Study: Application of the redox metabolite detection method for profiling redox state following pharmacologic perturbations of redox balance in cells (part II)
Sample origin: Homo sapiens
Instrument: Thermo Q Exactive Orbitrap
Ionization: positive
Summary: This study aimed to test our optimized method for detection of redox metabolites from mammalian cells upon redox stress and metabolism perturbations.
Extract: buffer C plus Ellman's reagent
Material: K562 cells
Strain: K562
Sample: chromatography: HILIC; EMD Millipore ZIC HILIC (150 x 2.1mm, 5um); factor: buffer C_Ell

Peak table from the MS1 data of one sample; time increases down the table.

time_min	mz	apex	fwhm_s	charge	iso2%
9.08	249.184	2.9e5	43	-	-
9.08	687.144	2.3e5	11	-	-
9.08	172.115	1.4e5	9	-	-
9.12	235.633	9.3e5	11	-	-
9.12	214.090	4.6e5	41	-	-
9.12	420.318	2.8e5	13	-	-
9.12	272.171	2.2e5	13	-	-
9.12	119.085	1.5e5	17	-	-
9.12	97.028	1.3e5	9	-	-
9.15	136.061	9.9e5	32	-	-
9.15	73.789	7.4e5	13	-	-
9.15	130.088	6.1e5	11	-	-
9.15	428.035	5.8e5	13	-	-
9.15	358.163	4.8e5	13	-	-
9.15	151.047	4.7e5	15	-	-
9.15	524.056	4.2e5	13	-	-
9.15	152.031	3.2e5	13	-	-
9.15	132.101	2.2e5	9	-	-
9.15	73.900	2.1e5	11	-	-
9.19	147.067	9.9e5	9	-	-
9.19	789.127	7.3e5	11	-	-
9.19	92.016	7.1e5	15	-	-
9.19	147.096	6.3e5	9	-	-
9.19	112.023	5.4e5	13	-	-
9.19	177.123	3.8e5	9	-	-
9.19	626.238	3.4e5	11	-	-
9.19	130.032	3.1e5	11	-	-
9.19	73.901	2.1e5	13	-	-
9.22	293.145	7.2e5	11	-	-
9.22	147.065	6.7e5	11	-	-
9.22	190.118	6.7e5	15	-	-
9.22	149.083	5.4e5	17	-	-
9.22	147.089	4.5e5	13	-	-
9.22	458.100	4.3e5	24	-	-
9.22	85.052	3.2e5	9	-	-
9.22	173.092	2.6e5	11	-	-
9.22	220.081	2.5e5	9	-	-
9.26	147.124	6.5e5	15	-	-
9.26	126.017	6.0e5	6	-	-
9.26	170.096	5.9e5	49	-	-
9.26	112.039	4.5e5	19	-	-
9.26	583.114	3.1e5	19	-	-
9.26	833.141	2.7e5	15	-	-
9.29	127.021	7.4e5	13	-	-
9.29	125.984	2.2e5	11	-	-
9.33	626.079	9.7e5	13	-	-
9.33	376.051	8.0e5	13	-	-
9.33	253.032	7.5e5	11	-	-
9.33	143.048	6.3e5	15	-	-
9.33	883.145	5.1e5	9	-	-
9.33	751.092	4.8e5	13	-	-
9.33	130.090	3.9e5	11	-	-
9.33	625.737	3.5e5	13	-	-
9.33	167.048	2.2e5	11	-	-
9.33	628.075	2.1e5	13	-	-
9.33	279.100	2.0e5	9	-	-
9.33	760.129	1.9e5	9	-	-
9.36	134.058	9.9e5	13	-	-
9.36	133.066	9.7e5	11	-	-
9.36	133.065	6.8e5	9	-	-
9.36	265.113	5.4e5	9	-	-
9.36	116.070	5.4e5	47	-	-
9.36	85.028	4.4e5	36	-	-
9.36	383.089	4.2e5	11	-	-
9.36	420.331	4.0e5	21	-	-
9.36	127.019	3.8e5	17	-	-
9.36	88.058	3.7e5	13	-	-
9.36	323.144	3.5e5	15	-	-
9.36	195.069	2.5e5	15	-	-
9.36	351.054	2.3e5	13	-	-
9.36	177.127	2.2e5	19	-	-
9.36	133.019	1.9e5	9	-	-
9.36	279.158	1.8e5	21	-	-
9.36	126.060	1.4e5	11	-	-
9.40	113.023	5.9e5	19	-	-
9.40	72.044	5.7e5	11	-	-
9.40	244.165	2.3e5	15	-	-
9.40	368.081	2.1e5	13	-	-
9.40	70.029	1.9e5	11	-	-
9.40	258.519	1.9e5	11	-	-
9.44	159.028	7.7e5	15	-	-
9.44	567.049	6.3e5	15	-	-
9.44	266.086	5.8e5	11	-	-
9.44	199.180	5.1e5	45	-	-
9.44	868.365	3.9e5	15	-	-
9.44	284.028	3.6e5	9	-	-
9.44	708.128	3.3e5	19	-	-
9.44	483.108	2.7e5	9	-	-
9.44	233.076	2.4e5	13	-	-
9.44	172.116	2.3e5	17	-	-
9.44	387.035	2.3e5	11	-	-
9.44	361.171	2.2e5	9	-	-
9.44	144.065	2.1e5	13	-	-
9.44	187.126	1.9e5	15	-	-
9.44	331.061	1.9e5	11	-	-
9.44	313.142	1.8e5	13	-	-
9.44	115.039	1.8e5	15	-	-
9.44	258.054	1.7e5	11	-	-
9.44	268.102	1.4e5	11	-	-
9.47	273.018	5.8e5	17	-	-
9.47	500.054	5.5e5	17	-	-
9.47	190.071	4.8e5	13	-	-
9.47	391.017	4.4e5	17	-	-
9.47	281.061	4.1e5	21	-	-
9.47	111.007	3.9e5	15	-	-
9.47	449.036	2.6e5	11	-	-
9.47	144.982	2.5e5	21	-	-
9.47	101.060	2.4e5	13	-	-
9.47	398.020	2.4e5	9	-	-
9.47	263.087	2.3e5	11	-	-
9.47	356.278	2.2e5	19	-	-
9.47	449.050	1.8e5	9	-	-
9.47	100.075	1.7e5	15	-	-
9.47	395.024	1.7e5	9	-	-
9.47	231.097	1.6e5	11	-	-
9.47	120.044	1.4e5	9	-	-
9.47	270.053	1.3e5	15	-	-
9.47	255.058	1.3e5	9	-	-
9.47	237.005	1.2e5	11	-	-
9.47	222.097	1.1e5	9	-	-
9.47	101.017	1.1e5	13	-	-
9.47	122.096	9.5e4	9	-	-
9.47	388.030	8.6e4	9	-	-
9.51	551.072	8.3e5	17	1	-
9.51	204.043	6.4e5	21	-	-
9.51	239.138	6.2e5	47	-	-
9.51	375.052	5.7e5	11	-	-
9.51	263.073	5.2e5	9	-	-
9.51	361.056	5.2e5	13	-	-
9.51	383.038	5.1e5	9	-	-
9.51	267.097	4.4e5	11	-	-
9.51	190.107	4.1e5	26	-	-
9.51	391.192	3.1e5	13	-	-
9.51	516.032	3.0e5	15	-	-
9.51	372.044	2.9e5	11	-	-
9.51	378.083	2.7e5	17	-	-
9.51	365.104	2.7e5	9	-	-
9.51	210.087	2.6e5	11	-	-
9.51	219.097	2.5e5	11	-	-
9.51	274.103	2.4e5	15	-	-
9.51	324.022	2.4e5	9	-	-
9.51	119.089	2.4e5	11	-	-
9.51	232.042	2.3e5	9	-	-
9.51	180.086	2.0e5	13	-	-
9.51	72.081	1.9e5	15	-	-
9.51	256.012	1.9e5	11	-	-
9.51	416.066	1.9e5	11	-	-
9.51	118.079	1.9e5	9	-	-
9.51	175.119	1.6e5	11	-	-
9.51	158.081	1.5e5	11	-	-
9.51	161.128	1.5e5	11	-	-
9.51	589.281	1.5e5	9	-	-
9.51	154.044	1.5e5	11	-	-
9.51	371.100	1.4e5	11	-	-
9.51	250.999	1.4e5	9	-	-
9.51	214.995	1.3e5	9	-	-
9.51	83.270	1.2e5	9	-	-
9.51	79.021	9.7e4	9	-	-
9.54	333.176	6.2e5	13	-	-
9.54	162.076	5.0e5	13	-	-
9.54	157.074	2.9e5	17	-	-
9.54	234.076	2.5e5	9	-	-
9.54	75.100	2.0e5	15	-	-
9.54	334.196	1.7e5	9	-	-
9.54	360.149	1.5e5	9	-	-
9.54	240.035	1.5e5	13	-	-
9.54	126.055	1.4e5	13	-	-
9.54	308.096	6.1e4	6	-	-
9.58	480.082	1.6e5	11	-	-
9.58	264.089	1.6e5	9	-	-
9.58	161.096	1.5e5	11	-	-
9.58	308.069	5.8e4	6	-	-
9.61	516.151	9.3e5	26	-	-
9.61	760.581	3.6e5	21	-	-
9.69	378.122	7.4e5	13	-	-
9.69	183.733	6.3e5	19	-	-
9.69	184.416	5.3e5	21	-	-
9.72	104.107	9.8e5	15	-	-
9.72	184.345	8.2e5	13	-	-
9.72	572.185	7.5e5	13	-	-
9.72	135.101	5.8e5	160	-	-
9.72	91.784	3.8e5	13	-	-
9.72	154.074	3.7e5	9	-	-
9.76	184.033	6.3e5	11	-	-
9.79	147.168	4.8e5	19	-	-
9.79	538.134	3.9e5	11	-	-
9.83	123.040	3.9e5	54	-	-
9.90	144.065	5.7e5	11	-	-
9.90	116.070	4.7e5	24	-	-
9.90	405.197	2.4e5	6	-	-
9.94	74.024	7.9e5	11	-	-
9.94	376.025	7.0e5	15	-	-
9.94	158.165	5.4e5	21	-	-
9.94	184.095	3.2e5	9	-	-
9.94	76.459	2.9e5	13	-	-
9.94	716.154	2.6e5	13	-	-
9.94	355.067	2.3e5	13	-	-
9.94	76.457	1.8e5	13	-	-
9.94	141.018	1.8e5	11	-	-
9.94	126.266	1.6e5	11	-	-
9.97	505.107	7.5e5	13	-	-
9.97	149.023	6.1e5	554	-	-
9.97	274.068	5.5e5	9	-	-
9.97	110.071	5.2e5	15	-	-
9.97	184.089	3.8e5	26	-	-
9.97	170.092	2.8e5	45	-	-
9.97	264.047	2.3e5	9	-	-
9.97	86.060	1.5e5	87	-	-
9.97	271.103	1.1e5	11	-	-
10.01	258.109	3.6e5	84	-	-
10.01	195.002	2.5e5	9	-	-
10.01	378.068	2.4e5	13	-	-
10.01	195.122	2.4e5	383	-	-
10.01	611.099	2.0e5	15	-	-
10.04	738.084	3.8e5	6	-	-
10.04	272.999	2.0e5	11	-	-
10.04	450.018	1.7e5	11	-	-
10.04	664.114	1.6e5	11	-	-
10.04	239.148	1.6e5	135	-	-
10.04	328.057	1.5e5	9	-	-
10.08	448.047	6.7e5	13	-	-
10.08	339.069	4.8e5	13	-	-
10.08	310.112	4.7e5	15	-	-
10.08	417.090	1.9e5	19	-	-
10.08	264.054	8.8e4	15	-	-
10.11	275.052	4.0e5	11	-	-
10.11	927.138	2.4e5	9	-	-
10.11	184.096	1.9e5	13	-	-
10.11	431.072	1.8e5	11	-	-
10.11	292.102	1.7e5	15	-	-
10.11	544.121	1.7e5	13	-	-
10.11	491.032	1.7e5	9	-	-
10.11	183.733	1.5e5	13	-	-
10.11	291.016	1.3e5	11	-	-
10.15	216.014	9.8e5	15	-	-
10.15	213.040	8.2e5	11	-	-
10.15	234.024	7.8e5	17	-	-
10.15	845.147	6.9e5	9	-	-
10.15	639.071	6.1e5	11	-	-
10.15	194.032	5.6e5	13	-	-
10.15	195.016	5.4e5	9	-	-
10.15	656.096	5.3e5	11	-	-
10.15	257.041	4.7e5	13	-	-
10.15	606.144	4.5e5	11	-	-
10.15	343.112	4.4e5	9	-	-
10.15	420.331	3.9e5	298	-	-
10.15	325.101	3.8e5	11	-	-
10.15	290.020	3.7e5	15	-	-
10.15	760.582	3.4e5	22	-	-
10.15	275.038	2.7e5	13	-	-
10.15	300.083	2.6e5	13	-	-
10.15	405.067	2.5e5	9	-	-
10.15	867.128	2.4e5	9	-	-
10.15	377.097	2.2e5	13	-	-
10.15	367.077	1.9e5	9	-	-
10.15	112.050	1.7e5	15	-	-
10.15	510.193	1.7e5	13	-	-
10.15	123.979	1.5e5	9	-	-
10.15	455.075	1.4e5	11	-	-
10.15	172.071	1.3e5	15	-	-
10.15	550.105	1.3e5	9	-	-
10.15	468.015	1.2e5	13	-	-
10.19	405.008	8.2e5	15	1	-
10.19	423.130	6.8e5	13	-	-
10.19	616.043	5.5e5	13	-	-
10.19	205.081	5.3e5	11	-	-
10.19	422.035	4.8e5	15	-	-
10.19	348.069	4.8e5	22	-	-
10.19	325.042	3.3e5	11	-	-
10.19	625.113	2.8e5	13	-	-
10.19	757.086	2.5e5	13	-	-
10.19	163.133	2.2e5	252	-	-
10.19	97.991	2.0e5	30	-	-
10.19	572.066	1.9e5	11	-	-
10.19	428.178	1.9e5	17	-	-
10.19	315.058	1.8e5	13	-	-
10.19	456.148	1.8e5	9	-	-
10.19	313.142	1.7e5	200	-	-
10.19	264.047	1.6e5	17	-	-
10.19	325.143	1.3e5	30	-	-
10.19	122.096	1.2e5	185	-	-
10.19	211.960	1.1e5	9	-	-
10.19	97.028	8.1e4	15	-	-
10.22	324.058	5.9e5	15	-	-
10.22	615.153	4.6e5	17	1	-
10.22	841.103	4.2e5	15	1	-
10.22	166.071	4.0e5	22	-	-
10.22	168.065	3.5e5	15	-	-
10.22	415.121	3.4e5	9	-	-
10.22	761.585	1.5e5	28	-	-
10.22	90.091	1.4e5	37	-	-
10.22	123.044	1.2e5	13	-	-
10.22	115.094	1.1e5	22	-	-
10.22	330.007	9.6e4	423	-	-
10.22	151.111	8.5e4	15	-	-
10.26	239.031	5.5e5	13	-	-
10.26	171.005	4.3e5	13	-	-
10.26	404.022	2.6e5	11	-	-
10.26	175.082	1.6e5	15	-	-
10.26	791.152	1.6e5	17	-	-
10.26	184.057	1.5e5	9	-	-
10.26	863.084	1.3e5	9	-	-
10.26	127.039	7.0e4	11	-	-
10.26	213.094	6.1e4	9	-	-
10.29	360.149	4.2e5	24	-	-
10.29	260.052	2.6e5	11	-	-
10.29	126.055	1.8e5	32	-	-
10.29	376.052	1.7e5	9	-	-
10.29	297.034	1.3e5	13	-	-
10.29	176.066	1.1e5	9	-	-
10.29	106.111	8.1e4	17	-	-
10.29	353.120	5.1e4	11	-	-
10.33	191.066	2.4e5	17	-	-
10.33	652.051	2.3e5	15	-	-
10.33	192.987	2.2e5	11	-	-
10.33	262.038	1.9e5	15	-	-
10.33	158.154	1.7e5	524	-	-
10.33	105.104	1.3e5	24	-	-
10.33	388.180	9.5e4	11	-	-
10.33	868.134	9.3e4	13	-	-
10.33	104.079	8.5e4	15	-	-
10.33	129.066	6.6e4	13	-	-
10.33	308.070	5.8e4	6	-	-
10.37	255.064	3.3e5	13	-	-
10.37	214.968	1.4e5	11	-	-
10.37	244.190	1.1e5	194	-	-
10.37	391.283	9.1e4	198	-	-
10.37	401.139	8.8e4	13	-	-
10.37	340.027	8.2e4	17	-	-
10.37	431.383	7.6e4	9	-	-
10.37	250.093	6.4e4	13	-	-
10.37	123.091	5.4e4	9	-	-
10.40	365.104	2.9e5	15	-	-
10.40	104.111	2.1e5	17	-	-
10.40	174.998	1.2e5	13	-	-
10.40	464.043	9.5e4	11	-	-
10.40	258.662	8.6e4	20	-	-
10.40	228.037	7.3e4	9	-	-
10.40	318.129	6.8e4	11	-	-
10.40	355.068	6.5e4	15	-	-
10.40	189.134	6.3e4	9	-	-
10.40	209.153	6.2e4	9	-	-
10.40	159.168	5.9e4	11	-	-
10.40	372.065	5.8e4	13	-	-
10.40	415.210	5.4e4	9	-	-
10.40	111.055	4.9e4	15	-	-
10.44	235.092	3.9e5	15	-	-
10.44	231.026	3.7e5	15	-	-
10.44	144.982	2.9e5	167	-	-
10.44	165.088	2.8e5	22	-	-
10.44	263.012	2.4e5	11	-	-
10.44	349.053	1.5e5	15	-	-
10.44	730.237	1.3e5	11	-	-
10.44	347.166	1.2e5	11	-	-
10.44	237.196	1.1e5	226	-	-
10.44	436.073	1.1e5	13	-	-
10.44	72.081	1.0e5	17	-	-
10.44	304.247	9.8e4	35	-	-
10.44	203.183	8.8e4	33	-	-
10.44	157.073	8.3e4	17	-	-
10.44	297.084	8.2e4	11	-	-
10.44	207.174	8.1e4	26	-	-
10.44	232.042	7.8e4	11	-	-
10.44	204.134	7.3e4	9	-	-
10.44	117.091	7.2e4	163	-	-
10.44	215.222	6.7e4	13	-	-
10.44	303.177	6.6e4	9	-	-
10.44	323.014	5.7e4	11	-	-
10.48	129.138	9.9e5	13	1	-
10.48	234.076	3.2e5	17	-	-
10.48	232.140	3.0e5	13	-	-
10.48	112.112	2.6e5	13	-	-
10.48	187.071	2.5e5	15	-	-
10.48	208.044	2.5e5	11	-	-
10.48	255.008	2.0e5	15	-	-
10.48	228.195	1.9e5	259	-	-
10.48	175.119	1.6e5	17	-	-
10.48	186.062	1.4e5	15	-	-
10.48	318.201	1.1e5	11	-	-
10.48	156.987	9.9e4	13	-	-
10.48	203.223	9.6e4	9	-	-
10.48	283.121	9.5e4	30	-	-
10.48	236.998	9.4e4	11	-	-
10.48	451.006	9.1e4	9	-	-
10.48	235.056	9.0e4	13	-	-
10.48	265.099	7.4e4	9	-	-
10.48	89.107	6.5e4	17	-	-
10.48	128.070	5.9e4	20	-	-
10.51	268.102	2.1e5	20	-	-
10.51	142.026	2.0e5	13	-	-
10.51	274.990	1.9e5	15	-	-
10.51	293.083	1.8e5	11	-	-
10.51	513.976	1.4e5	15	-	-
10.51	141.040	1.1e5	11	-	-
10.51	261.119	9.3e4	9	-	-
10.51	152.128	9.0e4	41	-	-
10.51	251.185	8.3e4	100	-	-
10.51	448.362	8.0e4	15	-	-
10.51	161.128	8.0e4	9	-	-
10.51	285.199	7.9e4	20	-	-
